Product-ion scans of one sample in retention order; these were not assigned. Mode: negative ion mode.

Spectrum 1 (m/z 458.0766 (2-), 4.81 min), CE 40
-----
78.9578 -> I=41
79.2243 -> I=7
96.9684 -> I=13
111.0187 -> I=100
132.1869 -> I=7
134.0459 -> I=82
150.0410 -> I=13
207.5121 -> I=9
211.0010 -> I=16
221.5480 -> I=19
221.5729 -> I=13
248.7301 -> I=8
252.1794 -> I=7
352.1669 -> I=7
362.0510 -> I=9
458.0770 -> I=21
611.1469 -> I=10
-----

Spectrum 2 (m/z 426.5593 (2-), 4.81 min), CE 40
-----
61.5079 -> I=9
74.1314 -> I=7
78.9577 -> I=31
94.1577 -> I=10
96.9684 -> I=11
110.0500 -> I=8
111.0188 -> I=100
128.0894 -> I=9
134.0461 -> I=9
137.7422 -> I=8
193.8473 -> I=8
217.7779 -> I=27
217.8041 -> I=85
289.7088 -> I=8
310.5134 -> I=8
344.8175 -> I=10
401.6216 -> I=11
537.4152 -> I=9
-----

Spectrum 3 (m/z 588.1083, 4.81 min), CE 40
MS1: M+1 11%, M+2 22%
-----
78.9578 -> I=100
86.9257 -> I=18
93.0277 -> I=21
111.0187 -> I=88
211.0006 -> I=24
501.1786 -> I=23
588.1142 -> I=76
-----

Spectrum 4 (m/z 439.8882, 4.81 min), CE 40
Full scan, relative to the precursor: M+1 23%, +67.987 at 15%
-----
78.9578 -> I=64
111.0189 -> I=100
134.0472 -> I=39
221.1157 -> I=37
248.0693 -> I=36
-----

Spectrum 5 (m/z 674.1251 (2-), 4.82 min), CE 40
-----
95.8646 -> I=7
96.9681 -> I=26
111.0186 -> I=51
134.0459 -> I=100
161.0462 -> I=8
174.9797 -> I=9
192.9904 -> I=12
211.0005 -> I=28
230.4135 -> I=6
288.7961 -> I=6
303.4491 -> I=11
305.0194 -> I=8
408.7987 -> I=7
599.1159 -> I=10
616.1006 -> I=23
616.5942 -> I=62
617.0989 -> I=16
674.1277 -> I=91
-----

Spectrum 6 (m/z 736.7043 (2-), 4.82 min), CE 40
-----
113.0226 -> I=16
140.0107 -> I=70
182.0209 -> I=32
221.0656 -> I=16
221.5703 -> I=17
242.0426 -> I=29
383.1194 -> I=16
546.6567 -> I=23
555.6597 -> I=20
576.6657 -> I=100
577.1647 -> I=36
668.1799 -> I=24
677.6910 -> I=14
686.6959 -> I=100
687.1960 -> I=35
736.7029 -> I=97
830.2336 -> I=24
869.2734 -> I=19
-----

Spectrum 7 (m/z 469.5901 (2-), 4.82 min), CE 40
-----
71.7924 -> I=13
78.9579 -> I=52
134.0455 -> I=100
202.2242 -> I=12
303.4452 -> I=22
469.5909 -> I=30
661.5524 -> I=16
-----

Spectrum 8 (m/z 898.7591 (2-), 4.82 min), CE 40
-----
140.0106 -> I=60
161.0443 -> I=10
182.0216 -> I=28
217.6925 -> I=86
221.0670 -> I=12
242.0445 -> I=20
383.1205 -> I=18
506.1302 -> I=8
668.1823 -> I=12
708.7178 -> I=9
738.7198 -> I=62
739.2248 -> I=15
839.7357 -> I=14
848.7518 -> I=93
849.2521 -> I=48
889.7457 -> I=12
898.7537 -> I=100
1193.3698 -> I=9
-----

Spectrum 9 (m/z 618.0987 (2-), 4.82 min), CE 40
-----
91.6031 -> I=14
96.9682 -> I=33
104.5471 -> I=16
111.0187 -> I=100
118.1454 -> I=15
126.5321 -> I=13
134.0461 -> I=29
143.3688 -> I=14
158.9245 -> I=32
211.0013 -> I=26
262.8619 -> I=16
273.5894 -> I=19
303.4600 -> I=26
339.2043 -> I=14
535.5667 -> I=71
694.8961 -> I=24
-----

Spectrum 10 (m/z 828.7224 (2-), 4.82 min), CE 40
-----
140.0101 -> I=18
182.0220 -> I=19
208.2894 -> I=10
218.4701 -> I=62
218.4969 -> I=25
242.0432 -> I=11
318.5852 -> I=9
405.7022 -> I=11
560.0295 -> I=11
655.4197 -> I=11
718.6917 -> I=100
719.1969 -> I=19
768.6985 -> I=33
828.7201 -> I=41
-----

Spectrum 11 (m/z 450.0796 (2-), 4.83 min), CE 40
-----
78.9577 -> I=31
84.4439 -> I=4
96.9684 -> I=8
111.0187 -> I=55
112.0218 -> I=4
134.0460 -> I=100
135.0493 -> I=4
211.0008 -> I=10
215.7054 -> I=3
224.8209 -> I=4
315.6746 -> I=4
327.7773 -> I=3
328.0468 -> I=3
346.0563 -> I=6
450.0821 -> I=19
566.9772 -> I=4
605.4427 -> I=4
766.1147 -> I=7
-----

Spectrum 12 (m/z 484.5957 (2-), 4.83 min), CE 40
-----
75.9579 -> I=6
78.9578 -> I=37
96.9684 -> I=9
133.0144 -> I=10
134.0460 -> I=100
150.0410 -> I=24
164.0566 -> I=45
191.0347 -> I=6
192.9892 -> I=6
211.0001 -> I=17
221.5527 -> I=20
248.5950 -> I=6
344.4163 -> I=6
416.2764 -> I=6
416.6829 -> I=6
471.0947 -> I=6
484.5951 -> I=58
490.6456 -> I=6
-----

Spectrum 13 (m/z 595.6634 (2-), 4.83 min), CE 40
-----
88.0388 -> I=4
96.9683 -> I=9
111.0186 -> I=7
128.0335 -> I=3
134.0460 -> I=38
158.9241 -> I=26
176.9345 -> I=4
218.4901 -> I=7
218.5173 -> I=4
272.9557 -> I=9
305.0173 -> I=4
384.9834 -> I=7
402.9948 -> I=12
442.1931 -> I=5
586.6560 -> I=5
595.6628 -> I=100
603.2606 -> I=4
788.3318 -> I=6
-----

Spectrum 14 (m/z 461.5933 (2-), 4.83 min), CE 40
-----
78.9578 -> I=18
96.9685 -> I=6
134.0460 -> I=100
135.0498 -> I=4
211.0004 -> I=5
346.0523 -> I=3
461.5939 -> I=12
595.1436 -> I=5
-----

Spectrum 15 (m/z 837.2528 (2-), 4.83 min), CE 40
-----
161.0441 -> I=13
217.6617 -> I=29
221.0658 -> I=24
383.1191 -> I=30
545.1708 -> I=19
565.1718 -> I=11
616.1841 -> I=14
646.1974 -> I=54
646.6996 -> I=14
677.2126 -> I=27
697.2141 -> I=12
707.2247 -> I=14
727.2226 -> I=100
727.7209 -> I=25
777.2302 -> I=13
828.2437 -> I=11
837.2524 -> I=77
869.2797 -> I=14
-----

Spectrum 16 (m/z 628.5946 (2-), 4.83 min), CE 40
-----
96.9684 -> I=34
111.0187 -> I=49
134.0461 -> I=100
154.0607 -> I=38
158.9238 -> I=13
186.0332 -> I=73
192.9901 -> I=10
211.0005 -> I=37
272.9576 -> I=7
303.4578 -> I=14
305.0166 -> I=10
535.0741 -> I=20
613.0675 -> I=8
628.5939 -> I=91
694.9189 -> I=13
939.0950 -> I=7
1002.3483 -> I=7
1071.1487 -> I=10
-----

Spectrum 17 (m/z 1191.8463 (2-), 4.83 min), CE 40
-----
182.0214 -> I=14
217.8546 -> I=11
221.0659 -> I=14
242.0437 -> I=9
383.1180 -> I=18
545.1711 -> I=9
981.7997 -> I=9
1091.8279 -> I=37
1092.3258 -> I=25
1132.8337 -> I=14
1133.3263 -> I=10
1141.8402 -> I=87
1142.3330 -> I=63
1142.8232 -> I=26
1182.8430 -> I=25
1183.3346 -> I=22
1183.8223 -> I=11
1191.8503 -> I=100
-----

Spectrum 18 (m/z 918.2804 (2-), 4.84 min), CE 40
-----
161.0444 -> I=17
179.0553 -> I=13
221.0662 -> I=29
383.1194 -> I=43
545.1713 -> I=23
646.1964 -> I=12
697.2192 -> I=12
707.2226 -> I=21
727.2239 -> I=57
727.7207 -> I=19
758.2409 -> I=30
808.2496 -> I=100
808.7486 -> I=39
858.2618 -> I=14
859.2690 -> I=12
869.2820 -> I=14
909.2777 -> I=14
918.2905 -> I=94
-----

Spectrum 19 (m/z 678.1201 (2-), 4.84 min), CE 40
-----
96.9678 -> I=11
107.0347 -> I=4
111.0185 -> I=15
119.8612 -> I=5
120.5609 -> I=3
134.0460 -> I=100
211.0005 -> I=15
217.0465 -> I=12
217.0837 -> I=32
224.8351 -> I=7
261.0744 -> I=33
272.9614 -> I=4
346.0553 -> I=9
347.6290 -> I=4
550.4390 -> I=4
678.1176 -> I=38
1095.1636 -> I=9
1235.2130 -> I=4
-----

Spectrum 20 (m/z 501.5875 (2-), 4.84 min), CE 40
-----
74.2568 -> I=7
78.9578 -> I=58
96.9682 -> I=38
101.9559 -> I=7
110.0346 -> I=41
111.0187 -> I=57
134.0459 -> I=100
189.4371 -> I=9
211.0009 -> I=36
217.0469 -> I=23
217.0842 -> I=50
221.7822 -> I=14
221.8048 -> I=15
261.0736 -> I=45
261.2219 -> I=8
501.5874 -> I=54
688.8826 -> I=7
799.7230 -> I=8
-----

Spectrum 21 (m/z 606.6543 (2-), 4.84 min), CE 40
-----
96.9679 -> I=17
101.0232 -> I=9
111.0180 -> I=10
158.9239 -> I=26
303.4392 -> I=11
354.6519 -> I=9
402.9936 -> I=18
411.4446 -> I=9
416.4754 -> I=10
606.6542 -> I=100
694.7153 -> I=12
810.3190 -> I=11
-----

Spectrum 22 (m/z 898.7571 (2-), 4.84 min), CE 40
-----
140.0107 -> I=42
179.0560 -> I=11
182.0225 -> I=18
221.0660 -> I=15
242.0426 -> I=22
303.4576 -> I=18
545.1732 -> I=12
668.1802 -> I=18
696.5106 -> I=17
708.7062 -> I=10
717.7123 -> I=12
738.7162 -> I=44
830.2343 -> I=12
839.7566 -> I=17
848.7495 -> I=100
849.2427 -> I=43
898.7556 -> I=88
992.3045 -> I=10
-----

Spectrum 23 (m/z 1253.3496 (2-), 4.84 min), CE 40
-----
182.0222 -> I=12
221.0666 -> I=5
242.0431 -> I=5
268.0580 -> I=6
1043.3041 -> I=10
1043.8041 -> I=6
1184.3229 -> I=10
1193.3683 -> I=5
1194.3364 -> I=6
1195.3232 -> I=5
1203.3291 -> I=16
1203.8451 -> I=8
1235.3306 -> I=6
1235.8440 -> I=7
1244.3374 -> I=39
1244.8390 -> I=28
1245.3431 -> I=5
1253.3464 -> I=100
-----

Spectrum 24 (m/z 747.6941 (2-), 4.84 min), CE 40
-----
113.0232 -> I=20
140.0108 -> I=23
157.4850 -> I=12
182.0215 -> I=11
187.7411 -> I=12
218.6718 -> I=100
513.9398 -> I=11
637.6643 -> I=71
638.1599 -> I=23
687.6837 -> I=18
689.2083 -> I=12
-----

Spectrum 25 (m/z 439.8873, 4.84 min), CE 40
-----
78.9576 -> I=10
111.0185 -> I=20
135.1306 -> I=12
218.2682 -> I=100
330.7148 -> I=8
359.8030 -> I=10
-----

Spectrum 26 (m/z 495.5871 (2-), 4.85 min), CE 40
-----
78.9578 -> I=30
99.3986 -> I=20
105.6766 -> I=17
147.2205 -> I=22
164.0569 -> I=64
220.4734 -> I=100
-----

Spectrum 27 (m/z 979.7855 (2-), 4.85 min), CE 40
-----
140.0105 -> I=100
182.0215 -> I=46
221.0661 -> I=18
242.0431 -> I=26
268.0593 -> I=19
303.4622 -> I=15
383.1205 -> I=19
694.5793 -> I=17
719.2057 -> I=17
819.7480 -> I=38
820.2645 -> I=22
920.7680 -> I=24
929.2473 -> I=44
929.7722 -> I=100
930.2755 -> I=29
961.2332 -> I=14
970.2432 -> I=37
970.7582 -> I=33
-----

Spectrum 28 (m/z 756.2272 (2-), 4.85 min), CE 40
-----
113.0231 -> I=24
161.0445 -> I=14
221.0660 -> I=22
383.1192 -> I=33
544.1635 -> I=18
545.1718 -> I=22
565.1694 -> I=51
565.6711 -> I=15
596.1879 -> I=19
616.1856 -> I=12
625.1921 -> I=13
646.1968 -> I=100
646.6975 -> I=33
696.2043 -> I=15
707.2249 -> I=15
747.2213 -> I=13
756.2265 -> I=67
869.2786 -> I=11
-----

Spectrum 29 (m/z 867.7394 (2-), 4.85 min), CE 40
-----
140.0106 -> I=42
161.0445 -> I=6
182.0214 -> I=16
217.6966 -> I=7
221.0658 -> I=9
242.0431 -> I=12
383.1187 -> I=10
506.1270 -> I=9
657.6921 -> I=15
668.1801 -> I=16
767.7227 -> I=61
768.2233 -> I=20
808.7220 -> I=7
817.7303 -> I=100
818.2302 -> I=35
858.7338 -> I=7
867.7382 -> I=85
992.2850 -> I=10
-----

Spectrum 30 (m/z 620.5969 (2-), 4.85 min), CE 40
-----
96.9683 -> I=26
107.0347 -> I=4
110.0343 -> I=5
111.0186 -> I=37
134.0460 -> I=83
158.9243 -> I=10
170.0384 -> I=30
174.9786 -> I=6
192.9895 -> I=7
211.0004 -> I=22
272.9559 -> I=5
305.0168 -> I=5
328.0454 -> I=5
469.0535 -> I=9
535.0729 -> I=6
620.5967 -> I=100
633.0936 -> I=5
1071.1582 -> I=5
-----

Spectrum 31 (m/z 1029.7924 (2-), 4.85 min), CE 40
-----
182.0213 -> I=16
221.0660 -> I=14
242.0429 -> I=11
383.1190 -> I=15
545.1716 -> I=9
668.1802 -> I=9
819.7463 -> I=12
929.7758 -> I=45
930.2756 -> I=24
970.7790 -> I=14
971.2759 -> I=7
979.7838 -> I=100
980.2824 -> I=52
980.7800 -> I=13
992.2863 -> I=7
1020.7877 -> I=15
1021.2883 -> I=10
1029.7913 -> I=92
-----

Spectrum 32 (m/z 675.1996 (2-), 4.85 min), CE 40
-----
99.0075 -> I=66
101.0230 -> I=29
113.0229 -> I=27
161.0443 -> I=16
179.0548 -> I=15
221.0658 -> I=24
383.1192 -> I=36
454.1281 -> I=12
463.1370 -> I=18
484.1428 -> I=53
515.1609 -> I=22
545.1715 -> I=25
565.1685 -> I=100
565.6712 -> I=29
615.1776 -> I=16
666.1928 -> I=14
675.2027 -> I=37
707.2216 -> I=14
-----

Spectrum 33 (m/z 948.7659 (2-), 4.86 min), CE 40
-----
140.0106 -> I=42
161.0443 -> I=8
182.0213 -> I=17
221.0660 -> I=13
242.0428 -> I=13
383.1186 -> I=14
668.1821 -> I=12
738.7189 -> I=14
848.7487 -> I=53
849.2501 -> I=24
889.7505 -> I=11
898.7568 -> I=100
899.2577 -> I=47
899.7571 -> I=9
939.7610 -> I=9
948.7656 -> I=89
992.2874 -> I=10
1154.3420 -> I=8
-----

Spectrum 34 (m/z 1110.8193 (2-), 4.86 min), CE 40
-----
182.0212 -> I=14
221.0659 -> I=15
242.0426 -> I=9
383.1188 -> I=16
545.1724 -> I=9
668.1814 -> I=8
900.7705 -> I=8
992.2861 -> I=8
1010.8017 -> I=41
1011.3024 -> I=22
1051.8016 -> I=15
1052.3077 -> I=9
1060.8091 -> I=94
1061.3099 -> I=56
1061.8091 -> I=15
1101.8145 -> I=22
1102.3104 -> I=13
1110.8193 -> I=100
-----

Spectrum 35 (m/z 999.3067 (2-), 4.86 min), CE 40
-----
161.0444 -> I=19
221.0660 -> I=42
383.1190 -> I=50
545.1716 -> I=31
707.2248 -> I=21
778.2377 -> I=12
808.2494 -> I=60
808.7502 -> I=28
839.2671 -> I=24
839.7683 -> I=15
859.2645 -> I=14
869.2777 -> I=16
889.2764 -> I=100
889.7778 -> I=60
890.2783 -> I=15
939.2853 -> I=13
990.2996 -> I=16
999.3051 -> I=87
-----

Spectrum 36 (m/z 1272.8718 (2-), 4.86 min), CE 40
-----
182.0216 -> I=14
221.0652 -> I=14
268.0595 -> I=6
383.1184 -> I=14
545.1734 -> I=9
668.1836 -> I=6
707.2332 -> I=6
1154.3364 -> I=6
1172.8578 -> I=26
1173.3481 -> I=18
1203.8527 -> I=6
1213.8472 -> I=11
1222.8639 -> I=70
1223.3580 -> I=41
1223.8453 -> I=10
1263.8639 -> I=28
1264.3588 -> I=18
1272.8728 -> I=100
-----

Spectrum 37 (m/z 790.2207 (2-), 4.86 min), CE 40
-----
113.0231 -> I=12
117.0177 -> I=8
138.9998 -> I=7
153.0155 -> I=7
181.0107 -> I=11
218.1577 -> I=22
225.0375 -> I=9
243.0481 -> I=15
383.1181 -> I=7
387.0901 -> I=7
567.1514 -> I=6
626.1685 -> I=33
626.6702 -> I=16
657.1874 -> I=33
657.6846 -> I=13
707.1954 -> I=100
707.6965 -> I=39
708.1989 -> I=7
-----

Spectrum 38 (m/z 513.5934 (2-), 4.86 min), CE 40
-----
78.9578 -> I=32
96.9682 -> I=13
111.0186 -> I=45
134.0460 -> I=100
174.0412 -> I=6
211.0005 -> I=23
217.0468 -> I=16
217.0834 -> I=38
217.7701 -> I=9
261.0739 -> I=36
346.0551 -> I=7
419.0496 -> I=7
473.0830 -> I=4
513.5927 -> I=30
634.0723 -> I=4
766.1138 -> I=10
-----

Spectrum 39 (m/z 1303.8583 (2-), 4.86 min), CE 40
-----
182.0211 -> I=24
221.0661 -> I=9
242.0430 -> I=32
268.0592 -> I=7
383.1187 -> I=9
545.1707 -> I=7
1244.3337 -> I=14
1244.8374 -> I=8
1253.3521 -> I=19
1253.8448 -> I=12
1285.3447 -> I=31
1285.8473 -> I=24
1286.3439 -> I=11
1294.3514 -> I=88
1294.8550 -> I=73
1295.3556 -> I=33
1303.8588 -> I=100
2346.6489 -> I=7
-----

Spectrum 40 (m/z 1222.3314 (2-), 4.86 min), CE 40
-----
182.0211 -> I=17
221.0648 -> I=7
242.0430 -> I=24
268.0586 -> I=5
383.1186 -> I=7
962.2799 -> I=5
1154.3160 -> I=4
1163.3165 -> I=9
1163.8091 -> I=5
1172.3270 -> I=17
1172.8175 -> I=11
1204.3234 -> I=19
1204.8123 -> I=11
1213.3276 -> I=61
1213.8193 -> I=40
1214.3126 -> I=10
1222.3303 -> I=100
2184.5750 -> I=4
-----

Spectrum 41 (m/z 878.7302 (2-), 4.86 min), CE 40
-----
140.0107 -> I=50
182.0215 -> I=25
221.0659 -> I=13
242.0426 -> I=17
243.0473 -> I=12
268.0585 -> I=16
348.0454 -> I=16
383.1178 -> I=13
718.6914 -> I=95
719.1934 -> I=32
768.7013 -> I=52
769.2007 -> I=25
818.7076 -> I=26
819.7180 -> I=29
828.7219 -> I=100
829.2198 -> I=40
869.7303 -> I=15
878.7291 -> I=88
-----

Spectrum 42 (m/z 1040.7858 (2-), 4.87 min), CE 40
-----
182.0211 -> I=31
221.0658 -> I=15
242.0422 -> I=18
268.0590 -> I=20
383.1177 -> I=17
880.7449 -> I=65
881.2463 -> I=33
930.7509 -> I=40
931.2536 -> I=26
980.7582 -> I=27
981.2552 -> I=15
981.7664 -> I=31
990.7753 -> I=81
991.2734 -> I=41
991.7693 -> I=15
1031.7651 -> I=32
1032.2670 -> I=22
1040.7815 -> I=100
-----

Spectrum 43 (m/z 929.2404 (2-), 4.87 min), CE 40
-----
140.0106 -> I=57
182.0215 -> I=15
221.0660 -> I=8
242.0425 -> I=12
383.1191 -> I=7
788.2171 -> I=15
788.7241 -> I=7
819.2386 -> I=27
819.7413 -> I=11
869.2494 -> I=35
869.7570 -> I=17
870.2273 -> I=9
879.2327 -> I=33
879.7373 -> I=15
920.2394 -> I=21
920.7388 -> I=10
929.2435 -> I=100
1316.4062 -> I=7
-----

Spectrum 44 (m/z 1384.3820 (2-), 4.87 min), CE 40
-----
221.0658 -> I=6
242.0426 -> I=18
268.0588 -> I=5
383.1202 -> I=9
1124.3348 -> I=7
1315.3597 -> I=7
1315.8556 -> I=7
1316.3837 -> I=7
1325.3486 -> I=10
1334.3658 -> I=14
1334.8760 -> I=8
1366.3734 -> I=28
1366.8599 -> I=16
1375.3794 -> I=85
1375.8772 -> I=59
1376.3756 -> I=20
1384.3818 -> I=100
2508.7141 -> I=5
-----

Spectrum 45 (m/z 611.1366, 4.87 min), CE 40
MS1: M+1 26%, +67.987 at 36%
-----
53.0265 -> I=12
60.0885 -> I=13
78.9578 -> I=65
113.9069 -> I=14
134.0461 -> I=100
150.0407 -> I=32
211.0020 -> I=27
223.9188 -> I=26
461.1230 -> I=14
611.1409 -> I=54
-----

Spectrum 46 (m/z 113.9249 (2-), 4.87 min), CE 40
-----
50.5260 -> I=6
50.9907 -> I=5
54.5825 -> I=6
68.9943 -> I=18
69.9977 -> I=10
71.0125 -> I=14
71.0489 -> I=17
74.9718 -> I=6
75.3458 -> I=5
97.9299 -> I=68
113.9250 -> I=100
143.0244 -> I=7
206.2379 -> I=6
220.9268 -> I=20
220.9530 -> I=13
-----

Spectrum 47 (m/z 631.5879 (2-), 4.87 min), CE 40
-----
94.8145 -> I=9
110.0352 -> I=10
111.0184 -> I=43
134.0456 -> I=80
144.4737 -> I=9
170.0381 -> I=33
275.1141 -> I=10
276.5747 -> I=10
303.4396 -> I=24
521.8340 -> I=10
524.7036 -> I=11
631.5872 -> I=100
695.6575 -> I=18
834.3617 -> I=10
1036.5833 -> I=13
1221.7520 -> I=12
-----

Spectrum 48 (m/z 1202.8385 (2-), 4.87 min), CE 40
-----
182.0209 -> I=26
242.0421 -> I=23
383.1200 -> I=23
1042.7990 -> I=43
1043.2965 -> I=20
1092.8174 -> I=24
1093.2964 -> I=21
1142.8148 -> I=20
1143.8137 -> I=20
1144.3302 -> I=17
1152.8271 -> I=59
1153.3186 -> I=47
1153.8197 -> I=30
1184.7972 -> I=22
1185.3046 -> I=18
1193.8253 -> I=32
1194.3251 -> I=25
1202.8340 -> I=100
-----

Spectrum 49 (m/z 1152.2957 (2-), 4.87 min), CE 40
-----
182.0213 -> I=47
221.0152 -> I=14
221.0668 -> I=10
242.0428 -> I=35
268.0593 -> I=18
383.1202 -> I=14
1002.2692 -> I=13
1043.2830 -> I=13
1052.2891 -> I=22
1052.7821 -> I=15
1093.2803 -> I=21
1093.7777 -> I=12
1102.2881 -> I=66
1102.7828 -> I=46
1103.2799 -> I=29
1143.2889 -> I=36
1143.7740 -> I=23
1152.2988 -> I=100
-----

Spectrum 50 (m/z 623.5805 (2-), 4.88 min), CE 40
-----
86.6480 -> I=14
87.5594 -> I=14
96.9682 -> I=20
110.0345 -> I=17
111.0187 -> I=100
128.0344 -> I=19
211.0011 -> I=29
221.1755 -> I=29
221.2018 -> I=53
578.3667 -> I=17
623.5746 -> I=88
-----

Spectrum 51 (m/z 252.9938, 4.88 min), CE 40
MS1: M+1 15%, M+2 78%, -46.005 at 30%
-----
103.9184 -> I=45
104.9941 -> I=43
116.9268 -> I=100
120.9900 -> I=41
125.0008 -> I=82
145.0068 -> I=32
148.9823 -> I=36
188.9965 -> I=39
224.8140 -> I=33
224.8368 -> I=41
-----

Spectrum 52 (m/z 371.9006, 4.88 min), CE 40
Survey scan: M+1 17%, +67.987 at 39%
-----
58.4188 -> I=46
73.2020 -> I=44
104.0713 -> I=42
129.6201 -> I=48
144.7387 -> I=42
172.9689 -> I=45
303.4416 -> I=100
319.2712 -> I=44
-----

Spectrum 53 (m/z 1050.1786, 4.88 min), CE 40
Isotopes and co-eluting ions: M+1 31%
-----
78.9577 -> I=97
85.0283 -> I=11
96.9684 -> I=15
101.0220 -> I=12
111.0185 -> I=27
134.0460 -> I=100
211.0004 -> I=20
217.0482 -> I=23
217.0826 -> I=22
268.0202 -> I=15
274.9928 -> I=11
340.6839 -> I=11
383.1191 -> I=16
472.6944 -> I=13
677.1042 -> I=24
785.2578 -> I=13
1050.1774 -> I=33
-----

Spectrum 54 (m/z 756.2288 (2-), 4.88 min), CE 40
-----
113.0231 -> I=24
161.0445 -> I=16
221.0659 -> I=24
383.1192 -> I=36
535.1588 -> I=15
544.1645 -> I=20
545.1716 -> I=24
565.1691 -> I=54
565.6707 -> I=18
596.1874 -> I=27
616.1852 -> I=13
646.1965 -> I=100
646.6976 -> I=37
696.2040 -> I=17
707.2245 -> I=17
747.2209 -> I=12
756.2263 -> I=66
869.2783 -> I=12
-----

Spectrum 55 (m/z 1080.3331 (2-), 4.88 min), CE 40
-----
161.0444 -> I=16
221.0659 -> I=32
383.1189 -> I=45
545.1714 -> I=26
707.2245 -> I=18
859.2656 -> I=12
869.2759 -> I=13
889.2762 -> I=42
889.7772 -> I=23
920.2947 -> I=16
940.2909 -> I=11
970.3034 -> I=82
970.8008 -> I=47
971.2980 -> I=13
1020.3101 -> I=13
1071.3212 -> I=16
1071.8245 -> I=10
1080.3308 -> I=100
-----

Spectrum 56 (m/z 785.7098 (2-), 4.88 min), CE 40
-----
113.0231 -> I=13
140.0106 -> I=50
182.0215 -> I=23
221.0658 -> I=13
242.0429 -> I=20
383.1189 -> I=16
506.1242 -> I=11
555.6613 -> I=12
576.6653 -> I=42
668.1797 -> I=22
677.6886 -> I=13
686.6949 -> I=63
687.1943 -> I=23
727.7000 -> I=14
736.7040 -> I=100
737.2049 -> I=33
787.2123 -> I=27
830.2314 -> I=16
-----

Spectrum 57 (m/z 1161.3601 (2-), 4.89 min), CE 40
-----
161.0444 -> I=15
221.0660 -> I=36
383.1190 -> I=43
545.1720 -> I=23
707.2268 -> I=17
869.2808 -> I=11
970.3022 -> I=32
970.8014 -> I=17
1001.3215 -> I=12
1051.3290 -> I=55
1051.8301 -> I=43
1052.3248 -> I=16
1101.3398 -> I=13
1102.3330 -> I=13
1111.3193 -> I=21
1152.3521 -> I=18
1152.8408 -> I=11
1161.3582 -> I=100
-----

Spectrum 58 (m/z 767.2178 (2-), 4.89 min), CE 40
-----
113.0232 -> I=14
117.0181 -> I=11
139.0002 -> I=8
153.0157 -> I=10
181.0107 -> I=16
225.0385 -> I=9
243.0479 -> I=18
383.1170 -> I=7
387.0893 -> I=8
405.1015 -> I=10
576.1601 -> I=14
607.1801 -> I=9
626.1690 -> I=48
626.6687 -> I=15
657.1871 -> I=57
657.6868 -> I=23
707.1960 -> I=100
707.6946 -> I=36
-----

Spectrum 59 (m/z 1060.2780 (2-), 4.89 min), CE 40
-----
182.0216 -> I=17
221.0657 -> I=6
242.0429 -> I=19
268.0589 -> I=7
383.1169 -> I=6
800.2269 -> I=8
992.2643 -> I=6
1001.2625 -> I=10
1001.7643 -> I=5
1010.2685 -> I=29
1010.7670 -> I=18
1042.2634 -> I=11
1042.7661 -> I=6
1051.2722 -> I=47
1051.7727 -> I=28
1052.2749 -> I=7
1060.2772 -> I=100
1478.4474 -> I=6
-----

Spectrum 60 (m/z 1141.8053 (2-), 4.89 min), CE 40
-----
182.0214 -> I=19
221.0661 -> I=7
242.0430 -> I=26
383.1192 -> I=10
881.2506 -> I=8
1031.3036 -> I=8
1082.2905 -> I=13
1082.7941 -> I=8
1091.2954 -> I=28
1091.7991 -> I=24
1092.2920 -> I=7
1123.3040 -> I=15
1123.7893 -> I=12
1132.3026 -> I=58
1132.7968 -> I=49
1133.2882 -> I=20
1141.8009 -> I=100
1640.5184 -> I=6
-----

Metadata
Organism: Edwardsiella tarda
Acquired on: Agilent 6470A
Treatment: exogenous L-arginine
Medium: M9 minimal medium
Strain: ATCC 15947
Time: 5 h
Material: Bacterial cells
Run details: sample source: Wild-type
Dataset: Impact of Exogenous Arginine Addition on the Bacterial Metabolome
